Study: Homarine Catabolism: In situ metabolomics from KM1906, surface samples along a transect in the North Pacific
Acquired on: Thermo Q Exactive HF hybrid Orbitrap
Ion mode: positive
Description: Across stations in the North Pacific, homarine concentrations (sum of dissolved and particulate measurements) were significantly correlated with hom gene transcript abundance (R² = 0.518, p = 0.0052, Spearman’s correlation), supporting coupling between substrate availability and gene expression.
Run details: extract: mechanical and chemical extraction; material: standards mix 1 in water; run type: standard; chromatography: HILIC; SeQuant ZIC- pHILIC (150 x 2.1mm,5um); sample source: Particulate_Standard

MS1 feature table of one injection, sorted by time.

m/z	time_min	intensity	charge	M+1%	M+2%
176.092	10.87	2.4e4	-	-	-
171.017	10.89	4.9e4	-	-	-
198.043	10.89	4.6e4	-	-	-
370.046	10.89	4.2e4	-	-	-
162.951	10.89	3.8e4	-	-	-
185.032	10.89	3.5e4	-	-	-
164.029	10.90	1.0e5	-	-	-
148.074	10.90	9.1e4	-	-	-
218.946	10.90	6.7e4	-	-	-
152.032	10.90	5.1e4	-	-	-
97.005	10.90	4.8e4	-	-	-
222.950	10.90	3.4e4	-	-	-
340.348	10.90	3.3e4	-	-	-
132.471	10.90	3.2e4	-	-	-
188.948	10.90	2.9e4	-	-	-
159.030	10.92	5.0e4	-	-	-
227.288	10.92	4.9e4	-	-	-
360.180	10.92	4.8e4	-	-	-
189.114	10.92	3.8e4	-	-	-
92.071	10.92	2.4e4	-	-	-
125.090	10.93	4.4e4	-	-	-
129.066	10.93	4.3e4	-	-	-
145.097	10.93	3.5e4	-	-	-
304.248	10.93	2.6e4	-	-	-
225.054	10.96	5.5e4	-	-	-
88.051	10.96	4.2e4	-	-	-
246.091	10.98	9.6e4	-	-	-
132.471	10.98	4.3e4	-	-	-
89.060	10.98	3.3e4	-	-	-
87.092	10.99	8.0e4	-	-	-
440.111	10.99	7.7e4	-	-	-
93.041	10.99	5.7e4	-	-	-
109.102	10.99	4.8e4	-	-	-
74.024	10.99	3.8e4	-	-	-
254.074	11.01	9.9e4	-	-	-
231.094	11.01	8.7e4	-	-	-
283.083	11.01	5.7e4	-	-	-
111.069	11.01	4.6e4	-	-	-
332.148	11.01	4.4e4	-	-	-
209.154	11.01	3.4e4	-	-	-
